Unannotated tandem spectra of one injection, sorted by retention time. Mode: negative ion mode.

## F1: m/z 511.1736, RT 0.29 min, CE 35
mz = [77.8897, 102.9561, 112.9849, 208.8163, 238.8696, 238.9307, 272.1563, 306.9161, 315.0611, 333.0718, 376.3612, 465.1667];
intensity = [228, 983, 725, 237, 320, 754, 251, 327, 340, 999, 272, 638];

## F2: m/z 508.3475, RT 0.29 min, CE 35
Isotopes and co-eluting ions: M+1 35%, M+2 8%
mz = [97.8943, 139.9856, 162.1676, 204.1316, 225.7559, 226.1389, 396.9261];
intensity = [738, 999, 911, 774, 846, 895, 861];

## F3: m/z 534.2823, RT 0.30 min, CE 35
mz = [88.2687, 143.2315, 147.2849, 147.2930, 147.3031, 147.3123, 147.3224, 147.3304, 147.3493, 147.3569, 173.4049, 190.7259, 218.0062, 240.6168];
intensity = [126, 117, 174, 132, 125, 579, 208, 175, 133, 138, 999, 113, 122, 118];

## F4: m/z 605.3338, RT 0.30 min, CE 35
mz = [100.9330, 111.9556, 112.9850, 115.9199, 137.0647, 158.9745, 186.0878];
intensity = [950, 287, 326, 615, 287, 999, 299];

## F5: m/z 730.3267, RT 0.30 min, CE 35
mz = [193.8882, 223.8752, 409.2778, 439.7256, 462.2878, 505.5728, 508.7659, 538.4528, 552.3392, 594.3842, 684.4364];
intensity = [205, 166, 188, 160, 999, 213, 183, 194, 980, 653, 781];

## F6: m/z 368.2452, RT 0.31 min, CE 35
mz = [71.9977, 86.1063, 112.9512, 122.8697, 183.0494, 199.0448, 224.0760, 231.2770, 296.0969, 315.1516, 324.0915, 357.8725];
intensity = [229, 257, 228, 265, 370, 558, 613, 243, 648, 245, 999, 303];

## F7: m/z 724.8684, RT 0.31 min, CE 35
mz = [112.9857, 122.0030, 156.9701, 164.8639, 187.9135, 248.9013, 307.9880, 316.8882, 335.9177, 630.2526];
intensity = [767, 396, 465, 438, 422, 999, 433, 906, 459, 579];

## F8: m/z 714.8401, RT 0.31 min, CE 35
mz = [102.9567, 118.8911, 146.8702, 269.8424, 299.8560];
intensity = [999, 848, 687, 745, 826];

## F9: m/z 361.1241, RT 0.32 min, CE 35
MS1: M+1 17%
mz = [61.9878, 122.0431, 122.0482, 164.0405, 232.7399];
intensity = [999, 55, 70, 67, 53];

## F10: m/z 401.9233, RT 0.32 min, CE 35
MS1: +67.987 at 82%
mz = [77.2427, 79.9448, 92.6199, 109.4149, 129.9750, 173.4050, 194.7489];
intensity = [81, 113, 83, 76, 383, 999, 84];

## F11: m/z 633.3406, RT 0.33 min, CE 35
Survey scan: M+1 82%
mz = [122.0650, 140.1278, 226.0546, 391.8145, 400.7668, 461.7697];
intensity = [929, 878, 917, 885, 784, 999];

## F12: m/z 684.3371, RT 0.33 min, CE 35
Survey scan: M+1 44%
mz = [91.0438, 99.9580, 112.9848, 134.1355, 315.9585, 452.3592, 506.3201];
intensity = [307, 300, 999, 282, 330, 336, 839];

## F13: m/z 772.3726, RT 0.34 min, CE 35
mz = [89.1066, 95.0024, 100.9330, 115.9198, 121.9645, 138.8213, 158.9749, 160.9048, 310.3816, 324.7842, 357.0185, 357.8774, 462.2857, 490.3281, 594.3813, 726.4786];
intensity = [102, 112, 225, 244, 169, 162, 315, 185, 202, 216, 225, 269, 693, 246, 999, 575];

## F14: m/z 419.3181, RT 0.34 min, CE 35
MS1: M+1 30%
mz = [89.0239, 92.0099, 148.9561, 162.0775, 166.1950, 297.2173, 320.0284, 332.2747];
intensity = [999, 337, 473, 322, 299, 304, 368, 315];

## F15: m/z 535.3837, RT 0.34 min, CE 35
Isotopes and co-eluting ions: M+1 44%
mz = [89.0239, 108.1256, 121.8592, 370.4157, 513.1544];
intensity = [999, 409, 529, 416, 386];

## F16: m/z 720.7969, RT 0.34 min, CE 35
mz = [131.1409, 139.8514, 203.8913, 269.7429, 345.9677, 399.8131, 516.8400, 526.9149, 538.8281];
intensity = [917, 771, 901, 946, 675, 801, 875, 861, 999];

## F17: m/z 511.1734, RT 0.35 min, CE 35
mz = [102.9562, 112.9850, 126.9118, 170.9437, 218.8436, 224.2444, 230.0270, 238.9305, 306.9185, 333.0717, 374.8465, 375.0769, 377.9908, 379.1216, 390.2936, 427.0322, 465.1679, 486.4753];
intensity = [803, 350, 210, 214, 202, 226, 224, 459, 404, 999, 232, 224, 205, 191, 195, 201, 652, 201];

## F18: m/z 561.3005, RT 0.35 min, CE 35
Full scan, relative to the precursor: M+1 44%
mz = [112.9850, 122.0648, 418.9398, 447.4106];
intensity = [999, 602, 743, 639];

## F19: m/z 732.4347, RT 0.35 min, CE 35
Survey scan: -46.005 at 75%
mz = [101.0817, 143.8313, 173.0334, 284.9857, 329.7350, 374.2483, 375.8179, 411.0856, 421.9704, 442.9410, 478.2183, 572.5815, 686.4276, 702.1583];
intensity = [449, 540, 651, 769, 719, 790, 685, 665, 836, 621, 785, 797, 999, 766];

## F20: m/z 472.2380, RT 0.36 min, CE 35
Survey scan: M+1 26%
mz = [81.9162, 125.1455, 175.0498, 201.1597, 227.0075, 249.8508, 289.8212, 300.7706, 446.7088];
intensity = [770, 901, 959, 835, 999, 923, 914, 951, 910];

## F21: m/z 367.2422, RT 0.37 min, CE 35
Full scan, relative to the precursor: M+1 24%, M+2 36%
mz = [117.8941, 124.9288, 130.0547, 151.1869, 175.1453, 178.1403, 199.0448, 209.9734, 224.0759, 224.8263, 296.0956, 324.0913];
intensity = [281, 289, 250, 279, 245, 285, 460, 268, 937, 242, 493, 999];

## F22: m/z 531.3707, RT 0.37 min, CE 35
mz = [76.2658, 88.8937, 134.8517, 159.2209, 172.3533, 173.4007, 173.4104, 502.3342];
intensity = [179, 234, 194, 174, 221, 804, 999, 191];

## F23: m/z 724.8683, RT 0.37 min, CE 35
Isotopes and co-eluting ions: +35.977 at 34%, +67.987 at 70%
mz = [112.9855, 122.0468, 138.0019, 189.2188, 248.8992, 347.8751, 354.2346, 430.4590, 452.8616, 489.6816, 575.9743, 598.6020, 599.6335, 651.6434, 705.2269];
intensity = [999, 580, 503, 546, 695, 548, 604, 568, 628, 634, 556, 531, 519, 519, 534];

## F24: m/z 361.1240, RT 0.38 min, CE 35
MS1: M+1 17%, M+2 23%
mz = [61.9878, 108.0629, 117.8967, 127.0825, 175.8869, 195.8967, 327.7873];
intensity = [999, 53, 56, 68, 57, 63, 56];

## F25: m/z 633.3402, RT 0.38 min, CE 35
mz = [89.9623, 254.9504, 352.2403, 369.2674, 379.0019, 565.3246, 581.0753, 585.9428, 609.7291];
intensity = [765, 803, 819, 917, 898, 838, 948, 839, 999];

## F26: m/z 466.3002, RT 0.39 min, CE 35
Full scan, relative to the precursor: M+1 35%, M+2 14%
mz = [83.9732, 99.0224, 102.1328, 108.1027, 171.1638, 234.8923, 291.7162, 422.1891];
intensity = [794, 929, 919, 999, 809, 909, 795, 904];

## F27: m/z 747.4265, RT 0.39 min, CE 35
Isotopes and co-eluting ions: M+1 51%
mz = [103.9453, 121.9634, 132.9241, 198.8224, 249.7803, 256.7163, 386.0112, 545.3173, 613.3964, 626.3219];
intensity = [509, 999, 747, 973, 779, 817, 892, 916, 985, 992];

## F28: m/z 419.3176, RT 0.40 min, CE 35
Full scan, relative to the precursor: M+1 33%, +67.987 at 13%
mz = [67.9029, 89.0239, 121.8609, 133.0628, 148.9559, 151.9044, 190.8609, 213.1772, 216.9431, 357.2809, 363.8160];
intensity = [272, 999, 542, 270, 421, 274, 277, 306, 374, 777, 308];

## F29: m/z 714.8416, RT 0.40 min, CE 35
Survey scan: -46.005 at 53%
mz = [102.9568, 112.9855, 140.9586, 175.9923, 179.1190, 204.1295, 396.8795];
intensity = [860, 877, 783, 924, 932, 839, 999];

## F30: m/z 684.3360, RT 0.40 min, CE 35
mz = [112.9850, 154.2023, 239.8668, 252.7888, 257.0922, 433.9331, 451.7199, 476.3150, 505.3182, 506.3203, 543.1172, 638.4172];
intensity = [648, 302, 313, 312, 289, 295, 314, 306, 379, 999, 311, 835];

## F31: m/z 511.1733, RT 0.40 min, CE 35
mz = [86.9570, 102.9562, 112.9852, 238.8699, 238.9303, 299.1987, 306.9184, 309.9447, 315.0609, 333.0716, 465.1681, 467.1497];
intensity = [186, 999, 275, 410, 405, 224, 290, 244, 268, 699, 443, 196];

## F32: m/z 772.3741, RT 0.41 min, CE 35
mz = [99.9034, 100.9329, 113.0770, 115.9199, 129.0760, 158.9744, 287.0186, 423.3174, 430.3522, 462.2853, 481.8320, 594.3804, 726.4788];
intensity = [100, 261, 99, 176, 129, 267, 176, 161, 160, 672, 180, 999, 609];

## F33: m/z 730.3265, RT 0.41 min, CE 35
mz = [83.0102, 100.9335, 164.8974, 210.1919, 256.7408, 462.2878, 552.3381, 592.0288, 594.3879, 639.6334, 684.4357];
intensity = [189, 192, 182, 182, 169, 760, 999, 213, 568, 198, 970];

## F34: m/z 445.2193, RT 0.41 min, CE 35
mz = [68.9952, 96.1240, 104.9532, 112.9849, 146.8672, 269.3185, 380.9740, 400.8797];
intensity = [465, 43, 117, 999, 51, 46, 79, 47];

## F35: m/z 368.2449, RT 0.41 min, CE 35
mz = [75.0790, 98.9765, 110.0165, 135.9384, 196.9587, 196.9688, 199.0447, 224.0764, 264.8784, 296.0967, 313.8873, 324.0917];
intensity = [175, 159, 154, 173, 169, 210, 297, 412, 175, 513, 163, 999];

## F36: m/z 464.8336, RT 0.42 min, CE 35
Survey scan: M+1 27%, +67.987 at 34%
mz = [240.9579, 260.8717, 319.9456, 328.8588, 396.8451, 449.9312];
intensity = [199, 999, 158, 260, 277, 170];

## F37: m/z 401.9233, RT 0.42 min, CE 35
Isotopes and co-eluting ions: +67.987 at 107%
mz = [64.0387, 109.0117, 129.9750, 189.8312, 204.8432, 211.0139, 219.7856, 239.1710, 336.9143];
intensity = [543, 482, 999, 450, 477, 491, 501, 456, 471];

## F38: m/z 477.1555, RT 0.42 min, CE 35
mz = [68.9634, 133.0881, 143.9231, 149.8693, 166.1457, 215.2703, 314.6723, 451.9365, 477.1562];
intensity = [142, 161, 160, 148, 187, 181, 193, 194, 999];

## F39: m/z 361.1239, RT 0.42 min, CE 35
mz = [61.9878, 89.0358, 98.9316, 285.2499, 290.0777];
intensity = [999, 50, 50, 55, 51];

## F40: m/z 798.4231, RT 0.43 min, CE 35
mz = [91.9013, 92.9141, 94.9373, 104.9887, 112.9851, 116.1357, 122.0076, 199.1585, 215.1838, 443.5324, 706.7545];
intensity = [422, 346, 335, 451, 999, 486, 547, 696, 782, 722, 815];

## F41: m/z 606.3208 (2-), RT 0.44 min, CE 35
mz = [115.9200, 121.9773, 127.2055, 129.9748, 133.1553, 135.0591, 139.5534, 158.9744, 173.4084, 207.4537, 215.9656, 286.9511, 291.4557, 294.5247, 315.1816, 374.2555, 487.9618, 589.5687, 606.3224, 613.3978, 653.9996, 915.6354];
intensity = [79, 93, 78, 98, 90, 78, 85, 109, 999, 96, 102, 98, 97, 111, 99, 102, 123, 110, 193, 124, 113, 122];

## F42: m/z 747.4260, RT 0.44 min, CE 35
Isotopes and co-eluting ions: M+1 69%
mz = [85.1020, 97.9800, 121.8760, 138.8608, 185.0842, 210.9643, 542.1586];
intensity = [494, 578, 947, 778, 853, 846, 999];

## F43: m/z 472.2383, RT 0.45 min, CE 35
mz = [173.1156, 182.0127, 188.9408, 210.2290, 298.1246, 301.9640, 340.3303];
intensity = [784, 999, 812, 845, 702, 714, 705];

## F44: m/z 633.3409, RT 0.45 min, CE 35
mz = [155.8978, 236.8148, 313.1898, 386.8310, 407.2849, 581.9250];
intensity = [814, 899, 999, 911, 846, 931];

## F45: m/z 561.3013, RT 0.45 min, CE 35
mz = [103.9104, 103.9145, 112.9849, 300.1820, 430.3009];
intensity = [311, 328, 999, 317, 300];

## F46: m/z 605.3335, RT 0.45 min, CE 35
mz = [100.9330, 102.9031, 115.9202, 158.9746, 173.9317, 227.1400, 262.8668, 284.2868, 422.0960, 448.9174, 576.3760];
intensity = [720, 289, 611, 999, 286, 355, 277, 274, 242, 267, 297];

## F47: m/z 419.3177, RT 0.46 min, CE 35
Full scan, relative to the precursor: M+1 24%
mz = [89.0238, 92.9237, 97.0497, 112.8548, 122.0196, 273.7203, 291.7915, 354.9063, 357.2824];
intensity = [999, 349, 331, 348, 395, 358, 373, 326, 740];

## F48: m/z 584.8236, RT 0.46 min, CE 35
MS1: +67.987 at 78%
mz = [118.0379, 176.9002, 244.8866, 252.9352, 298.2734, 312.8737, 376.4017, 380.8597, 397.4509, 409.1540, 452.4201];
intensity = [437, 572, 685, 480, 447, 999, 391, 595, 475, 438, 450];

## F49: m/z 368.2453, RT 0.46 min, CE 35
mz = [75.9355, 147.0338, 162.1497, 167.1154, 181.0348, 183.0491, 193.1982, 199.0444, 205.9520, 224.0762, 240.2449, 241.8095, 248.9924, 296.0970, 314.9980, 324.0919, 331.0198];
intensity = [232, 220, 216, 214, 257, 290, 189, 324, 249, 606, 208, 225, 223, 642, 257, 999, 222];

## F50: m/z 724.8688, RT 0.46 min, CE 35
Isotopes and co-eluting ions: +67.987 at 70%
mz = [83.9569, 112.9855, 116.1459, 121.9717, 232.8204, 248.8998, 287.9613, 316.8872, 316.9484, 374.1620, 384.8755, 448.1980, 538.2544, 629.3293];
intensity = [488, 999, 484, 559, 549, 779, 485, 695, 658, 563, 747, 540, 593, 635];

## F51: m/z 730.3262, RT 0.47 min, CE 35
mz = [258.9478, 285.0868, 300.7255, 387.4520, 462.2878, 552.3383, 594.3853, 684.4361];
intensity = [162, 153, 185, 167, 766, 533, 444, 999];

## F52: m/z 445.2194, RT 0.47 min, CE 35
mz = [68.9952, 104.9532, 112.9849, 214.9964, 221.2371, 253.2867, 309.7265];
intensity = [308, 75, 999, 41, 45, 45, 44];

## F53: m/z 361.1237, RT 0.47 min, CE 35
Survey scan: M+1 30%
mz = [61.9878, 223.1331, 247.7831, 358.8332];
intensity = [999, 70, 67, 80];

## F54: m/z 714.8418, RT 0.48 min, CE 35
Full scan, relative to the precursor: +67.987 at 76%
mz = [86.0655, 112.9858, 121.9938, 163.0053];
intensity = [755, 999, 914, 761];

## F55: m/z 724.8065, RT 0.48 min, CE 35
mz = [112.9854, 187.0340, 248.8999, 567.4078, 705.3231];
intensity = [621, 501, 999, 570, 557];

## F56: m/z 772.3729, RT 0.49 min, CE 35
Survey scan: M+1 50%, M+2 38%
mz = [98.0720, 100.9331, 118.9601, 130.8233, 157.9764, 160.8336, 168.8793, 206.8275, 232.0288, 250.8371, 258.1864, 264.7305, 294.0349, 425.8026, 462.2844, 571.6850, 594.3795, 694.4316, 726.4794];
intensity = [133, 173, 134, 192, 215, 193, 184, 224, 215, 203, 216, 231, 197, 230, 999, 242, 839, 231, 413];

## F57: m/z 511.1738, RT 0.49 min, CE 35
mz = [102.9561, 112.9852, 134.9212, 151.9301, 238.8690, 238.9301, 260.7120, 260.8822, 294.8951, 306.9177, 315.0618, 333.0718, 339.0525, 347.9773, 433.0269, 460.9355, 465.1689];
intensity = [999, 368, 208, 220, 283, 385, 197, 278, 167, 328, 253, 670, 174, 199, 215, 180, 525];

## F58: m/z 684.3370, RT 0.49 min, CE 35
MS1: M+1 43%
mz = [112.9849, 114.9138, 121.9587, 169.8093, 263.2505, 267.9058, 273.7805, 300.8536, 404.1690, 449.8631, 506.3202, 511.2648, 592.5009, 610.0944, 640.1096];
intensity = [824, 345, 627, 285, 329, 314, 317, 365, 301, 345, 999, 345, 311, 339, 333];

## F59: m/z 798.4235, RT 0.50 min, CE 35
mz = [112.9849, 121.8945, 150.0424, 163.9717, 172.0020, 220.2358, 226.0402, 295.9522, 654.4427, 701.4092, 703.9213];
intensity = [999, 462, 461, 418, 389, 545, 487, 542, 633, 641, 583];

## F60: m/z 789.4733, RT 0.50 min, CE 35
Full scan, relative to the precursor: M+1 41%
mz = [95.0210, 100.0496, 121.8348, 125.0875, 143.1511, 153.0261, 158.0755, 262.2531, 428.3472, 523.1724, 572.5245, 624.1114, 638.6590];
intensity = [522, 593, 594, 600, 720, 639, 770, 896, 999, 954, 942, 896, 952];

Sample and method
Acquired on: Obitrap ID-X Tribrid
Sample: method: HILIC, negative ESI, metabolomics; run type: pooled QC; material: Bone
Project: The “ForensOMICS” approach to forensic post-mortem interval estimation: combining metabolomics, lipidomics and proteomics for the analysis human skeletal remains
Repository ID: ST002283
